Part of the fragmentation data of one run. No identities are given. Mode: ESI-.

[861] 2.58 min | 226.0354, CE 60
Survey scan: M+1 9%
mass/charge	intensity
108.0441	1000
61.9869	184
107.0360	143
96.9590	129
120.0446	129
128.0896	122
79.9557	121

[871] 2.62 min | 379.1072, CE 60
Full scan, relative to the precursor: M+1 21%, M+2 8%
mass/charge	intensity
79.9560	1000
80.9638	160
61.9869	85
51.0368	61

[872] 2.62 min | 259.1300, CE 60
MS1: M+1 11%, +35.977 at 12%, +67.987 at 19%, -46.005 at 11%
mass/charge	intensity
80.9635	1000
79.9560	607
115.8765	513
165.1789	503
234.8751	500
91.0643	477

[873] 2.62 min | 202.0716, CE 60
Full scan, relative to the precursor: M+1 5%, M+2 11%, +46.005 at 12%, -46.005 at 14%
mass/charge	intensity
58.0284	1000
79.9559	871
78.0647	597
61.9870	589
91.0314	525
59.0123	472
58.9690	458

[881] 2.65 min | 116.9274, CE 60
mass/charge	intensity
99.9244	1000
116.9273	280
73.0281	177
100.9245	82

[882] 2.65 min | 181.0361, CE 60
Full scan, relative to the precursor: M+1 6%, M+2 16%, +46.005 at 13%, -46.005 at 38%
mass/charge	intensity
108.0442	1000
120.0441	138
138.0549	115
92.0493	114
61.9869	56
122.0231	52
87.9239	48
69.0079	45
94.0285	43

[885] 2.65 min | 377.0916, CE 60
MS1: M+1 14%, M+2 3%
mass/charge	intensity
80.9638	1000
79.9559	237
61.9869	54
95.9668	47
242.1311	43
52.9955	41

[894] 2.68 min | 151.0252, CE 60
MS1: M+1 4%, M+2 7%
mass/charge	intensity
108.0190	1000
106.0309	224
61.0107	197
51.0707	170

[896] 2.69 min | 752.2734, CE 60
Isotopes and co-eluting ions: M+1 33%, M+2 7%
mass/charge	intensity
89.0231	1000
168.3210	608
143.5774	593
73.6856	533
53.3252	498
87.3823	450
54.4984	446
69.3855	421
66.8621	412

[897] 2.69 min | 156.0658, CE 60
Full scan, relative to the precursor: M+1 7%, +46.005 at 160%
mass/charge	intensity
61.9870	1000
87.7136	805
66.7631	688
72.4146	685
63.5374	666
88.6344	655

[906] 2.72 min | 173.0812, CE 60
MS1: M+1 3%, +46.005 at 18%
mass/charge	intensity
99.9245	1000
57.0330	322
71.0128	273
155.8162	252
83.9104	242
153.8661	229
66.9982	227

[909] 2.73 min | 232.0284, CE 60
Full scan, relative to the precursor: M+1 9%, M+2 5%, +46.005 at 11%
mass/charge	intensity
79.9559	1000
94.0287	929
66.0335	694
85.0282	561
80.9636	528
99.9246	479
82.0285	421
124.0390	155
61.9867	145
53.0018	103
88.0028	103
54.0374	88

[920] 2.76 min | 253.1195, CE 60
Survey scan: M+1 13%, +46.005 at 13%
mass/charge	intensity
94.0284	1000
66.0335	744
79.9561	114
124.0387	111
80.9634	83
71.9789	62
130.9428	52

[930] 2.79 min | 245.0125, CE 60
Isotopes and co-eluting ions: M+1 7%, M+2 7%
mass/charge	intensity
79.9559	1000
61.9869	279
80.9639	44

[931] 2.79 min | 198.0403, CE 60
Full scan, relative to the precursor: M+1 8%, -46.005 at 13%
mass/charge	intensity
82.0284	1000
61.9870	434
81.0205	73
114.9502	49

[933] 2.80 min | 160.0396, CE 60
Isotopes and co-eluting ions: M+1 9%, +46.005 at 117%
mass/charge	intensity
61.9869	1000
131.0368	144
160.0364	72

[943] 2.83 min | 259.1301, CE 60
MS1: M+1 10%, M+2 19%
mass/charge	intensity
80.9637	1000
79.9560	402
92.3438	243
55.8816	240
78.5909	231
127.3509	222
121.4820	219
81.5185	218
78.5678	203
63.6572	203
79.1402	202
57.3009	201

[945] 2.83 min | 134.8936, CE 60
mass/charge	intensity
92.0241	1000
65.0130	803
131.2411	633
107.3687	582
62.6464	555
84.5471	543
54.6339	542
60.8012	535
74.2197	535
103.3074	513
69.3147	500
73.7777	474
51.2383	471
55.6444	465
54.5653	447

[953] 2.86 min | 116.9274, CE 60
mass/charge	intensity
99.9245	1000
116.9273	144
100.9246	78

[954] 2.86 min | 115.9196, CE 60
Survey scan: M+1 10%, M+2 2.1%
mass/charge	intensity
99.9244	1000

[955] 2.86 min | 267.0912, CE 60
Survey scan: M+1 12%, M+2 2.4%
mass/charge	intensity
79.9559	1000
92.3429	208
64.5931	97
58.9359	93

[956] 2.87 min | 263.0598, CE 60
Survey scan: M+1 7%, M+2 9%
mass/charge	intensity
80.9636	1000
79.9558	812
96.9586	162
169.9566	150
87.9240	144

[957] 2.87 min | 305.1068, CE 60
mass/charge	intensity
80.9638	1000
79.9559	700
160.0393	644
159.0316	276
132.0446	238
162.0556	212
105.0794	120
137.1668	116
63.9451	104
57.0322	95

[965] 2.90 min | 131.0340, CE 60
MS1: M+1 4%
mass/charge	intensity
87.0438	1000
58.3631	254
63.4091	244
76.1176	238
62.9109	230
69.6626	225
77.1277	213

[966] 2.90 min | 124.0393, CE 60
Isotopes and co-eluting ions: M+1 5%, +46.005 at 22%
mass/charge	intensity
87.9236	1000
96.1339	679
77.0012	578
51.0275	541

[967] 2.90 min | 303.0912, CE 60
mass/charge	intensity
80.9638	1000
79.9559	351

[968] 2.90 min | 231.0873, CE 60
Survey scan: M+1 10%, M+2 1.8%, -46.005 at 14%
mass/charge	intensity
79.9559	1000
99.9243	973
94.0648	866
85.0279	302
225.1619	213
68.9861	208
181.9328	204
68.9261	168

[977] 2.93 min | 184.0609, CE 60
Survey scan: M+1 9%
mass/charge	intensity
59.0124	1000
124.0391	733
84.0439	713
97.0154	342
61.9869	293
112.0390	258
94.0281	218
102.0566	160
118.1169	156
166.8475	151

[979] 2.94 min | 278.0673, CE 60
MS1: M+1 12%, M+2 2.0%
mass/charge	intensity
79.9560	1000
174.7205	716
174.0554	643
211.4866	600
160.0390	592
60.8580	578
75.2716	538
52.8150	467

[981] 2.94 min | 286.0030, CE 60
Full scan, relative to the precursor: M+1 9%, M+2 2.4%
mass/charge	intensity
79.9558	1000
80.9638	430
162.0546	280
147.0317	279
238.7999	210
77.8892	191
108.0973	190

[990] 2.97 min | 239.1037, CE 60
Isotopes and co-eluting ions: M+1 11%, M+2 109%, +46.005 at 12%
mass/charge	intensity
101.9232	1000
66.0334	527
80.9635	138
61.9869	135

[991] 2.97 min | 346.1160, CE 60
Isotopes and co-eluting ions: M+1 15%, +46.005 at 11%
mass/charge	intensity
79.9559	1000
80.9636	930
271.9437	438
87.9888	382
89.9635	379
97.8846	364

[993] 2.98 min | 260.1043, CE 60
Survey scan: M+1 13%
mass/charge	intensity
79.9559	1000
91.0875	234
59.0550	199
53.9126	181

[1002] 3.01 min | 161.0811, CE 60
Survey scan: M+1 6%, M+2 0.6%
mass/charge	intensity
61.9869	1000
85.0644	546
132.0444	334
118.0285	331
119.0488	245
120.0443	143
115.9194	124
159.0315	123
131.0365	106
104.0492	97
113.1232	56

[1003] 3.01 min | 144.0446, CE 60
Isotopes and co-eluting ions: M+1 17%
mass/charge	intensity
144.0443	1000
116.0493	707
99.9243	98
115.9193	89
117.0526	43
101.0596	43
100.9322	35

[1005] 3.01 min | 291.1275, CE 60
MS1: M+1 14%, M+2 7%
mass/charge	intensity
80.9637	1000
79.9560	47

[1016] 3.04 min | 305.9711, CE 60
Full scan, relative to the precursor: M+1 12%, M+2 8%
mass/charge	intensity
160.0393	1000
147.0314	363
132.0443	222
144.0444	172
215.9743	162
96.9586	136
162.0551	100
159.0308	99
80.9638	94
79.9559	92
118.0284	87
134.0597	83
202.9671	81
161.0435	75
131.0365	66
119.0490	59
142.0283	52
146.0236	49

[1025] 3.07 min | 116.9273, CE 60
mass/charge	intensity
99.9244	1000
116.9272	158
100.9245	81

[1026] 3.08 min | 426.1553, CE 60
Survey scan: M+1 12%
mass/charge	intensity
61.9869	1000
80.9639	131
79.9559	82

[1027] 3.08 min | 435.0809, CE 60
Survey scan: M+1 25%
mass/charge	intensity
160.0391	1000
162.0547	888
147.0314	578
134.0601	251
79.9558	231
120.0446	224
118.0288	208
96.9587	189
159.0319	172
225.1559	135
119.0489	129

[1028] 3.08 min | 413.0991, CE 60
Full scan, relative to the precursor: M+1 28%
mass/charge	intensity
162.0552	1000
147.0313	424
160.0393	276
79.9560	256
134.0603	252
132.0446	202
118.0285	198
124.0335	185
68.9852	173

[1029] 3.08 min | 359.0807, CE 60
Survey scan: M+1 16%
mass/charge	intensity
80.9638	1000
79.9557	544
61.9869	100
95.8978	83
160.0393	81
107.0485	75

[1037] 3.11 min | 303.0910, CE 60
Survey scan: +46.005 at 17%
mass/charge	intensity
79.9559	1000
80.9639	653
160.0395	115
96.9589	102
144.0458	56

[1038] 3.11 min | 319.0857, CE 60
mass/charge	intensity
80.9637	1000
79.9558	550
96.9591	123
143.8552	84
66.0206	70

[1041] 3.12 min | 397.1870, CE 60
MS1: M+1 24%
mass/charge	intensity
79.9558	1000
313.3817	721
61.9870	701
72.0046	593
295.0006	561
155.1157	557
323.8401	555

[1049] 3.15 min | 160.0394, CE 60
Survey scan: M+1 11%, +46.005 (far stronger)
mass/charge	intensity
160.0396	1000
61.9868	324
131.0366	279
132.0446	219
104.0492	191
95.0490	92
88.9786	49

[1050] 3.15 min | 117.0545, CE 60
mass/charge	intensity
99.9244	1000
100.9246	120

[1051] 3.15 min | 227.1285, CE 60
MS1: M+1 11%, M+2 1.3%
mass/charge	intensity
92.3422	1000
79.9559	283
217.6775	269
177.8222	246
136.3718	224
120.6181	218
66.6826	206
140.6935	205
53.4219	190
56.6126	185

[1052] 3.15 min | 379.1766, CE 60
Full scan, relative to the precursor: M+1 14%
mass/charge	intensity
73.0279	1000
79.9559	952
80.9635	765
161.1775	596
129.9819	560
166.0313	496

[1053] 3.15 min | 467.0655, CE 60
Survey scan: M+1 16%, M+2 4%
mass/charge	intensity
79.9559	1000
80.9638	961
160.0392	677
147.0317	519
61.9869	267
162.0553	178
132.0441	153
118.0285	151
131.0363	147
126.1676	141
68.1020	138
58.9329	126
75.9018	125
55.0235	122
64.0073	117
55.9673	111
56.9792	111

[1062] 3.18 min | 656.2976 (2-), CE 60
mass/charge	intensity
1244.2333	1000
829.8036	983
262.9040	806
554.5850	801
599.1703	789
1048.7316	779
887.9451	770
273.6413	752
321.9086	738
104.4625	669
108.9892	668
96.7597	666
107.9726	625
105.2801	610

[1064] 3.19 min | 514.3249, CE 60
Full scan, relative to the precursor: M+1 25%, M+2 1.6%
mass/charge	intensity
61.9869	1000

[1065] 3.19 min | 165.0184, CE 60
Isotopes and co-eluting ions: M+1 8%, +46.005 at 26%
mass/charge	intensity
61.9870	1000
121.0284	534
77.0381	225
89.9243	157
87.9240	143
139.0023	132
79.9556	116

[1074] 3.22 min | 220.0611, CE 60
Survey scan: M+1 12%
mass/charge	intensity
132.0444	1000
144.0446	223
148.0747	102
84.0329	99
131.0366	96
72.9917	92
184.0813	84

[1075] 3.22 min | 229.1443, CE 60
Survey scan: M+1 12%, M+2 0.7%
mass/charge	intensity
137.0961	1000
229.1437	688
97.0644	670
57.0331	625
70.9460	625
119.8570	622
100.8871	523

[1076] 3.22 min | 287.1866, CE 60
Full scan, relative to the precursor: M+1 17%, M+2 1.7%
mass/charge	intensity
80.9637	1000
79.9559	229
95.0487	211
124.0518	208
123.0800	194
97.0646	177
71.0488	161
69.0330	155
287.1877	140
191.8884	136
74.9536	112

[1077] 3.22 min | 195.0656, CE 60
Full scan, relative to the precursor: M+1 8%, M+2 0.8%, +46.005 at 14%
mass/charge	intensity
103.9189	1000
81.0332	784
61.9870	235
123.0439	48
59.0123	47
135.0441	45

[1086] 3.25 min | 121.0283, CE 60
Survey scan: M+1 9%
mass/charge	intensity
121.0282	1000
96.0987	478
63.9352	445
68.0597	374
55.9325	335

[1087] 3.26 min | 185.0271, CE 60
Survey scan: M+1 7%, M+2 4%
mass/charge	intensity
79.9559	1000
121.0647	110
185.0270	46

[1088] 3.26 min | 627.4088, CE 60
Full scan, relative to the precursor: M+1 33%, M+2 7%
mass/charge	intensity
61.9870	1000

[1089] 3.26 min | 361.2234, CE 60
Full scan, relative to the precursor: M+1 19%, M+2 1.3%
mass/charge	intensity
61.9871	1000
79.9558	274
80.9639	240
57.0331	231
83.0487	209
171.1014	160
96.9582	157
81.0331	150
222.8122	134
290.1688	132
111.9874	128
75.9396	114

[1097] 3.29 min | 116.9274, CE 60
mass/charge	intensity
99.9245	1000
116.9273	154
100.9246	87

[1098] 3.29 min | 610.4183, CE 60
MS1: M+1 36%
mass/charge	intensity
192.7940	1000
590.5390	931
157.9908	853
311.8036	794

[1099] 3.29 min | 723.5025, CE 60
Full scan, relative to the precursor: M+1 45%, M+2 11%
mass/charge	intensity
129.1019	1000
58.0283	576
112.0756	481
130.0862	451
671.5004	331
438.1392	273
354.1495	272
268.9677	269

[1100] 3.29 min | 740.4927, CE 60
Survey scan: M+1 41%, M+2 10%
mass/charge	intensity
61.9870	1000

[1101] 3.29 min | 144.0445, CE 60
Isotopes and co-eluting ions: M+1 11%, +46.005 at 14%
mass/charge	intensity
144.0444	1000
116.0493	603
117.0525	60

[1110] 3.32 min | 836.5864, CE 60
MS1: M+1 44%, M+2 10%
mass/charge	intensity
112.0753	1000
129.1015	371
58.0282	368
62.6920	271
92.3443	256
184.6182	241
187.6573	228
106.3567	215
91.3626	196

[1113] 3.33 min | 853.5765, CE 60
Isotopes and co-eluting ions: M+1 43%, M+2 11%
mass/charge	intensity
61.9870	1000

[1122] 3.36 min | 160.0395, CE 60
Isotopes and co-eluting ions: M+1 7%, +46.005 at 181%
mass/charge	intensity
61.9871	1000
160.0394	566
131.0364	131
113.0324	105
147.0209	103

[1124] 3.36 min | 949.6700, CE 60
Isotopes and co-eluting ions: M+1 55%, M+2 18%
mass/charge	intensity
713.7896	1000
344.0459	960
466.5408	856
257.9941	788
130.0856	777
129.1021	749

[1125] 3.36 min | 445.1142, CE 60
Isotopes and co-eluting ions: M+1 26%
mass/charge	intensity
145.0285	1000
96.9587	165
173.0237	158
117.0332	156
174.0307	144
268.0367	142
89.0018	141
132.0209	138
246.8970	114
193.0358	110
296.0312	107
63.0223	106
123.0084	105
331.8512	99
291.7500	99
389.3507	98
57.0157	95

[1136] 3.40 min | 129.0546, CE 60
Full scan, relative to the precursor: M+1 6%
mass/charge	intensity
92.3427	1000
77.2638	260
51.5495	241

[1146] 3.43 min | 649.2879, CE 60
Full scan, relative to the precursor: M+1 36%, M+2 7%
mass/charge	intensity
509.2650	1000
579.5359	976
348.0062	951
50.9392	728

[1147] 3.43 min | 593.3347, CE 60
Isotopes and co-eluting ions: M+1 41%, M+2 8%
mass/charge	intensity
59.0124	1000
120.0806	630
79.9559	303
94.0650	291
124.0753	169
301.2974	155
357.2475	146
128.0021	146
340.1079	141
396.9896	139
68.9109	131

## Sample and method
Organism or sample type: Rattus norvegicus
Instrument: Thermo Q Exactive Orbitrap
Preparation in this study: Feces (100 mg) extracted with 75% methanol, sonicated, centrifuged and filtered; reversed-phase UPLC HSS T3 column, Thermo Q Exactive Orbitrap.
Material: feces
Treatment: normal saline (CCl4 model control)
Health: CCl4-induced liver fibrosis
Time: 2 weeks
Study: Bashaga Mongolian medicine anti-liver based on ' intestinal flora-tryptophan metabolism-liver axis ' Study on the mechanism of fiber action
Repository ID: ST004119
